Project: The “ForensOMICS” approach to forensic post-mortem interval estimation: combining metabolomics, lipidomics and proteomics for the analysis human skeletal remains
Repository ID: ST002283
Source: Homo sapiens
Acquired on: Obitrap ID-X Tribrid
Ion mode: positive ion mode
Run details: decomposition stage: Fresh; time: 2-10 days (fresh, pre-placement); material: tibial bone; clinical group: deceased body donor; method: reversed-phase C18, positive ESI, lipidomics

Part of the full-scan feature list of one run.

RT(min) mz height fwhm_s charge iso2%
13.84 890.7790 2.6e6 3 - -
13.84 928.8324 2.5e6 3 1 -
13.84 904.7589 2.3e6 3 - -
13.84 930.7758 2.2e6 3 1 -
13.84 922.7696 2.0e6 3 - -
13.84 916.7962 1.9e6 3 - -
13.84 878.7418 1.8e6 3 - -
13.84 853.7264 1.7e6 3 - -
13.84 888.7640 1.6e6 2 - -
13.84 918.8102 1.4e6 3 - -
13.84 819.5117 1.3e6 2 - -
13.84 877.7270 1.3e6 3 - -
13.84 628.5007 1.3e6 2 - -
13.84 866.6001 1.3e6 2 - -
13.84 937.7475 1.2e6 4 - -
13.84 514.3914 1.2e6 4 - -
13.84 989.6788 1.1e6 2 - -
13.84 892.7927 1.1e6 3 - -
13.84 581.7037 1.1e6 3 - -
13.84 794.7242 8.6e5 2 - -
13.84 808.6672 8.6e5 3 - -
13.84 1054.7738 8.5e5 4 - -
13.84 642.4462 8.5e5 5 - -
13.84 611.0539 8.4e5 5 - -
13.84 550.9214 7.6e5 10 - -
13.84 683.5014 7.5e5 17 - -
13.84 910.6264 7.4e5 3 - -
13.84 845.0880 7.3e5 5 - -
13.84 626.0643 7.2e5 4 - -
13.85 911.8042 1.8e6 7 1 22
13.87 464.3006 6.7e5 6 - -
13.94 582.3718 8.6e5 3 - -
13.94 539.7194 8.4e5 18 - -
13.94 580.9310 6.6e5 11 - -
13.97 495.0246 6.3e5 26 - -
13.98 904.7587 2.6e6 3 1 -
13.98 918.8101 1.5e6 4 - -
13.99 822.7546 3.9e6 2 - -
13.99 932.7907 3.8e6 4 1 -
13.99 898.7859 3.4e6 3 1 -
13.99 930.8474 3.3e6 3 1 -
13.99 881.7577 3.2e6 5 1 -
13.99 934.8047 2.6e6 3 1 -
13.99 879.7430 2.5e6 5 1 -
13.99 890.7795 2.3e6 3 1 -
13.99 930.7754 1.7e6 5 1 -
13.99 928.8321 1.7e6 3 - -
13.99 853.7262 1.7e6 3 - -
13.99 916.7958 1.5e6 3 - -
13.99 922.7696 1.5e6 5 1 -
13.99 888.7645 1.5e6 3 - -
13.99 782.6505 1.4e6 4 - -
13.99 878.7410 1.3e6 4 - -
13.99 911.7312 1.3e6 4 1 -
13.99 960.8223 8.3e5 3 - -
13.99 938.7576 7.7e5 4 1 -
13.99 895.7373 6.3e5 4 - -
14.01 888.1118 2.1e6 3 - -
14.01 523.3366 1.4e6 8 - -
14.01 842.0257 1.2e6 3 - -
14.01 624.9580 1.1e6 24 - -
14.01 708.5126 1.1e6 6 1 -
14.01 732.4622 9.7e5 3 - -
14.01 419.3169 9.0e5 18 - -
14.01 613.0963 8.7e5 7 - -
14.01 681.1417 8.7e5 8 - -
14.01 656.7884 8.2e5 7 - -
14.01 683.9725 7.4e5 2 2 -
14.01 925.1438 7.1e5 4 - -
14.01 754.4755 7.0e5 17 - -
14.01 484.3811 6.8e5 9 - -
14.01 510.3681 6.7e5 38 - -
14.01 673.4961 6.6e5 3 - -
14.01 640.7394 6.6e5 5 - -
14.01 976.1637 6.4e5 3 - -
14.01 728.5009 6.4e5 7 - -
14.03 478.9762 8.2e5 5 3 -
14.03 793.5663 6.2e5 9 - -
14.06 495.3589 6.5e5 3 - -
14.07 611.3889 6.5e5 15 - -
14.10 776.5740 3.9e6 2 - -
14.10 962.7659 3.8e6 3 - -
14.10 607.4306 3.7e6 5 3 -
14.10 953.7423 3.7e6 3 1 -
14.10 660.9877 3.6e6 4 2 -
14.10 860.7339 3.6e6 4 - -
14.10 394.3542 3.5e6 2 - -
14.10 476.3082 3.5e6 3 - -
14.10 929.7478 3.5e6 3 - -
14.10 989.6789 3.4e6 3 1 -
14.10 709.4468 3.4e6 8 2 -
14.10 844.7401 3.2e6 3 1 -
14.10 753.4727 3.2e6 5 - -
14.10 931.6372 3.2e6 2 2 -
14.10 568.4796 3.1e6 3 - -
14.10 869.7231 3.1e6 3 - -
14.10 616.9609 3.0e6 3 - -
14.10 766.6558 3.0e6 4 - -
14.10 928.7621 3.0e6 4 - -
14.10 909.6243 3.0e6 3 2 -
14.10 540.4116 2.9e6 2 - -
14.10 893.7216 2.9e6 4 - -
14.10 687.4337 2.9e6 5 2 -
14.10 967.6664 2.8e6 3 2 -
14.10 731.4598 2.8e6 10 - -
14.10 794.7238 2.8e6 3 - -
14.10 919.7403 2.8e6 3 - -
14.10 638.5726 2.8e6 4 - -
14.10 925.7097 2.6e6 3 - -
14.10 775.4858 2.6e6 7 2 -
14.10 377.3277 2.6e6 4 - -
14.10 672.4914 2.5e6 2 - -
14.10 578.4145 2.5e6 5 - -
14.10 612.4280 2.5e6 4 - -
14.10 716.5534 2.5e6 4 - -
14.10 664.4609 2.5e6 3 - -
14.10 584.4381 2.5e6 3 - -
14.10 665.7984 2.4e6 3 - -
14.10 651.1225 2.4e6 5 3 -
14.10 646.9721 2.4e6 4 - -
14.10 628.4646 2.2e6 4 - -
14.10 452.3963 2.2e6 3 - -
14.10 668.9848 2.2e6 4 - -
14.10 520.3339 2.2e6 4 - -
14.10 627.4373 2.1e6 3 - -
14.10 797.4994 2.1e6 4 2 -
14.10 552.4848 2.1e6 3 - -
14.10 620.4401 2.0e6 5 - -
14.10 524.4534 2.0e6 3 - -
14.10 960.8224 2.0e6 5 - -
14.10 622.4408 1.9e6 8 - -
14.10 827.7130 1.9e6 8 - -
14.10 569.0707 1.7e6 4 - -
14.10 976.1663 1.7e6 4 - -
14.10 665.9224 1.7e6 10 - -
14.10 621.8959 1.7e6 4 - -
14.10 666.4672 1.7e6 6 - -
14.10 819.5114 1.7e6 4 2 -
14.10 380.3387 1.6e6 4 - -
14.10 572.9348 1.6e6 4 - -
14.10 599.3810 1.5e6 6 - -
14.10 508.4589 1.5e6 4 - -
14.10 564.3604 1.5e6 4 - -
14.10 1034.2074 1.5e6 2 - -
14.10 363.3117 1.4e6 4 - -
14.10 554.3940 1.4e6 5 - -
14.10 863.5379 1.4e6 4 - -
14.10 643.9090 1.4e6 6 - -
14.11 913.7466 3.7e6 3 - -
14.11 936.7441 3.6e6 3 - -
14.11 935.7321 3.5e6 4 - -
14.11 883.7006 2.5e6 4 1 -
14.11 815.7003 2.1e6 4 1 -
14.11 792.7093 2.0e6 4 - -
14.11 885.7149 1.9e6 4 - -
14.11 523.0022 1.7e6 21 - -
14.11 430.9149 1.6e6 9 - -
14.11 656.4540 1.3e6 7 - -
14.11 953.6529 1.1e6 8 2 -
14.11 642.1130 1.1e6 8 - -
14.11 538.3455 8.2e5 5 - -
14.12 990.1804 1.5e6 4 2 -
14.12 794.0378 6.7e5 6 - -
14.12 959.8098 6.6e5 4 - -
14.13 554.0598 2.8e6 4 - -
14.13 837.0918 2.4e6 4 - -
14.13 663.4561 1.9e6 5 - -
14.13 627.1029 1.5e6 9 - -
14.13 651.7914 1.4e6 7 - -
14.13 567.3629 1.4e6 10 - -
14.13 932.6398 1.2e6 2 - -
14.13 461.3649 1.1e6 7 - -
14.13 705.5147 1.1e6 8 - -
14.13 362.9273 1.1e6 6 - -
14.13 749.5413 9.7e5 6 - -
14.13 727.9993 9.3e5 4 - -
14.13 776.4886 8.6e5 8 - -
14.13 832.7024 8.2e5 5 - -
14.13 695.1480 8.0e5 8 - -
14.13 634.8773 7.2e5 7 - -
14.13 702.8645 6.6e5 5 - -
14.14 496.3857 8.8e5 10 - -
14.14 566.8897 7.5e5 10 - -
14.15 928.8328 1.0e6 12 - -
14.15 705.9864 1.0e6 8 2 -
14.15 727.5280 7.9e5 9 - -
14.15 750.0126 7.7e5 7 - -
14.18 567.6970 7.9e5 6 - -
14.19 939.7649 3.9e6 2 - -
14.19 782.6514 3.8e6 5 - -
14.19 877.7294 3.5e6 2 - -
14.19 899.7882 3.4e6 5 - -
14.19 607.0961 3.2e6 8 - -
14.19 822.7537 3.1e6 2 - -
14.19 909.7160 3.1e6 5 - -
14.19 946.1545 3.0e6 2 - -
14.19 964.7804 3.0e6 5 - -
14.19 905.8352 2.7e6 2 - -
14.19 583.4114 2.5e6 3 - -
14.19 509.7001 2.3e6 3 - -
14.19 504.3688 2.1e6 3 - -
14.19 794.7231 1.9e6 5 - -
14.19 493.6518 1.8e6 3 - -
14.19 946.6557 1.7e6 3 - -
14.19 602.9454 1.5e6 4 - -
14.19 841.5255 1.4e6 7 - -
14.19 598.4208 1.4e6 7 - -
14.19 825.6979 1.4e6 5 - -
14.19 495.0249 1.4e6 3 - -
14.19 584.4387 1.4e6 2 - -
14.19 581.7039 1.3e6 6 3 -
14.19 658.4770 1.1e6 3 - -
14.19 837.5923 1.1e6 6 - -
14.19 885.5520 1.0e6 10 - -
14.19 408.3699 9.2e5 4 - -
14.19 558.9195 7.9e5 6 - -
14.19 570.4223 7.9e5 3 - -
14.19 479.3108 7.3e5 9 - -
14.19 452.3596 6.6e5 3 - -
14.21 611.0542 8.9e5 8 - -
14.22 862.7497 3.8e6 3 - -
14.22 902.7447 2.9e6 3 - -
14.22 919.8162 2.8e6 4 - -
14.22 940.7763 2.5e6 6 - -
14.22 851.7144 1.9e6 5 - -
14.22 783.6550 1.5e6 4 - -
14.22 795.7281 1.2e6 5 - -
14.22 886.0532 6.6e5 4 - -
14.24 1184.8476 3.3e6 3 - -
14.24 897.7564 2.7e6 5 - -
14.24 1009.7446 2.6e6 3 - -
14.24 844.7400 2.6e6 3 - -
14.24 731.9613 2.2e6 3 - -
14.24 883.7006 2.1e6 5 - -
14.24 928.7606 2.0e6 4 - -
14.24 637.1158 1.8e6 10 - -
14.24 1082.8055 1.6e6 3 - -
14.24 961.8257 1.3e6 5 - -
14.24 842.0264 1.3e6 3 - -
14.24 1186.8524 1.2e6 3 - -
14.24 930.8481 1.2e6 8 - -
14.24 525.0444 1.1e6 3 - -
14.24 754.6189 1.1e6 5 - -
14.24 709.8239 1.0e6 7 - -
14.24 1098.8003 9.2e5 5 - -
14.24 754.4760 8.7e5 5 - -
14.24 864.0398 8.4e5 5 - -
14.24 464.3005 8.3e5 7 - -
14.24 910.6262 8.2e5 8 - -
14.24 644.4102 8.2e5 5 - -
14.24 614.4491 8.2e5 3 - -
14.24 608.3862 7.4e5 7 - -
14.24 746.5279 6.9e5 4 - -
14.30 934.8803 8.4e5 5 1 -
14.31 960.8963 6.8e5 6 1 -
14.32 905.7610 3.6e6 2 - -
14.32 890.7793 3.5e6 3 - -
14.32 879.7433 3.3e6 2 - -
14.32 922.7685 3.1e6 3 - -
14.32 850.7832 2.8e6 3 - -
14.32 881.7584 2.7e6 2 - -
14.32 539.7188 1.2e6 2 - -
14.32 645.4968 9.0e5 5 - -
14.32 771.5537 8.7e5 5 - -
14.32 642.4469 8.3e5 4 - -
14.32 750.0115 7.7e5 2 - -
14.32 776.4891 7.6e5 4 - -
14.32 671.4640 6.6e5 5 - -
14.32 661.9600 6.3e5 5 - -
14.32 947.1567 6.3e5 4 - -
14.39 1096.7932 3.9e6 4 - -
14.39 916.7963 3.7e6 2 - -
14.39 993.7493 3.7e6 4 1 -
14.39 820.7391 3.5e6 2 - -
14.39 888.7648 3.5e6 7 1 -
14.39 1184.8452 3.4e6 4 1 21
14.39 911.7309 3.2e6 3 - -
14.39 892.7941 3.1e6 3 - -
14.39 822.7531 2.9e6 3 - -
14.39 746.5635 2.6e6 4 - -
14.39 945.6520 2.4e6 4 - -
14.39 924.6419 2.3e6 3 - -
14.39 688.5216 2.2e6 3 - -
14.39 877.6660 2.1e6 4 - -
14.39 833.6399 2.1e6 3 - -
14.39 909.6235 2.1e6 3 2 -
14.39 837.0908 2.1e6 4 - -
14.39 932.1379 1.9e6 2 - -
14.39 859.1038 1.9e6 3 - -
14.39 790.5895 1.8e6 5 - -
14.39 753.9740 1.8e6 5 - -
14.39 866.6007 1.5e6 6 - -
14.39 888.6132 1.5e6 3 - -
14.39 789.6134 1.4e6 4 - -
14.39 596.7135 1.3e6 2 3 -
14.39 989.6774 1.3e6 2 2 -
14.39 863.5368 1.2e6 3 - -
14.39 798.5020 1.2e6 5 - -
14.39 776.5734 1.2e6 2 - -
14.39 641.7785 1.1e6 4 - -
14.39 695.1481 1.1e6 3 - -
14.39 702.5015 1.0e6 4 - -
14.39 510.3684 9.7e5 5 - -
14.39 968.6680 9.7e5 3 - -
14.39 658.4759 9.5e5 9 - -
14.39 925.1440 8.8e5 5 - -
14.39 717.5223 8.7e5 4 - -
14.39 641.5405 8.6e5 3 - -
14.39 842.5277 8.4e5 3 - -
14.39 928.8322 7.6e5 6 - -
14.39 671.1299 7.5e5 4 - -
14.39 639.9467 7.3e5 6 - -
14.39 438.3439 6.6e5 4 - -
14.39 774.6211 6.6e5 4 - -
14.39 1011.6917 6.6e5 3 1 -
14.39 820.5990 6.4e5 2 - -
14.43 596.3793 1.8e6 4 - -
14.43 651.7913 1.3e6 7 - -
14.43 611.3884 9.8e5 4 - -
14.43 947.1564 8.5e5 3 - -
14.43 820.5153 6.7e5 4 - -
14.47 905.7618 3.0e6 5 - -
14.47 847.7578 2.2e6 3 - -
14.47 898.7851 2.1e6 5 - -
14.47 1097.7967 2.1e6 3 1 -
14.47 1038.7791 1.3e6 3 - -
14.47 882.7643 1.3e6 5 - -
14.47 1126.8305 1.2e6 3 - -
14.47 1170.8567 1.2e6 3 - -
14.47 519.7123 1.2e6 10 - -
14.47 950.7257 1.0e6 3 - -
14.47 701.5620 8.0e5 4 - -
14.47 666.4238 7.4e5 10 - -
14.47 886.0527 7.4e5 4 - -
14.47 672.4906 6.9e5 10 - -
14.49 822.7542 1.6e6 4 - -
14.49 640.4053 8.7e5 7 - -
14.49 672.5268 7.3e5 7 - -
14.50 656.4548 7.3e5 4 - -
14.53 578.7478 8.3e5 6 - -
14.53 876.7997 2.4e6 2 1 -
14.53 639.9471 6.9e5 4 - -
14.54 553.0216 7.2e5 3 - -
14.59 874.7859 2.1e6 2 - -
14.59 478.9761 8.4e5 25 - -
14.63 582.0381 1.1e6 2 - -
14.64 879.7442 3.9e6 3 - -
14.64 911.7309 3.7e6 2 - -
14.64 1125.8280 3.6e6 2 1 -
14.64 820.7396 3.2e6 2 - -
14.64 1140.8196 3.2e6 2 1 -
14.64 890.7803 3.1e6 2 - -
14.64 1096.7935 3.1e6 2 - -
14.64 1169.8546 2.8e6 2 1 -
14.64 1184.8453 2.7e6 2 1 -
14.64 902.6293 2.4e6 2 - -
14.64 853.7270 2.2e6 2 - -
14.64 1053.7707 2.1e6 2 - -
14.64 790.5893 1.9e6 2 - -
14.64 731.9611 1.8e6 6 - -
14.64 688.5220 1.7e6 2 - -
14.64 775.9874 1.6e6 2 - -
14.64 430.9151 1.5e6 3 - -
14.64 709.9481 1.5e6 17 2 -
14.64 798.0006 1.3e6 3 - -
14.64 801.0632 1.3e6 2 - -
14.64 552.6873 1.3e6 5 - -
14.64 1038.7791 1.2e6 2 - -
14.64 641.7789 1.2e6 2 - -
14.64 903.1303 1.0e6 2 - -
14.64 659.5126 1.0e6 6 - -
14.64 1082.8042 9.1e5 5 - -
14.64 557.4444 8.8e5 3 - -
14.64 793.5667 8.7e5 4 - -
14.64 713.5125 7.9e5 2 - -
14.64 837.5919 7.2e5 3 - -
14.64 1098.7997 7.2e5 5 - -
14.64 820.5158 7.1e5 2 - -
14.64 681.1421 6.9e5 5 - -
14.64 713.9834 6.4e5 7 - -
14.69 876.7990 2.4e6 2 - -
14.69 902.8152 2.3e6 2 - -
14.73 1096.7944 3.9e6 2 1 -
14.73 1081.8028 3.9e6 2 1 -
14.73 1008.7418 3.8e6 2 - -
14.73 1140.8203 3.5e6 2 1 25
14.73 949.7235 3.2e6 2 1 -
14.73 1184.8468 3.2e6 2 1 25
14.73 700.5583 1.8e6 2 - -
14.73 967.6661 1.4e6 3 - -
14.73 789.6140 1.3e6 3 - -
14.73 834.6162 9.9e5 3 - -
14.73 703.5385 9.2e5 14 - -
14.73 685.5663 8.9e5 3 - -
14.73 601.4713 8.6e5 5 - -
14.73 1010.7476 7.6e5 3 - -
14.73 954.1512 7.6e5 5 - -
14.79 640.7399 8.6e5 3 - -
14.81 872.7698 2.9e6 3 - -
14.81 505.0375 1.1e6 3 - -
14.81 1054.7732 1.0e6 4 - -
14.81 695.4826 9.6e5 5 - -
14.81 567.6965 8.9e5 4 - -
14.81 953.6507 7.8e5 13 - -
14.81 798.5016 7.2e5 3 - -
14.89 876.8008 2.5e6 2 1 -
14.89 874.7859 2.2e6 2 1 -
14.89 902.8167 2.0e6 2 - -
14.89 900.8009 1.2e6 3 - -
14.89 848.7700 1.2e6 1 - -
14.97 875.7900 3.7e6 3 - -
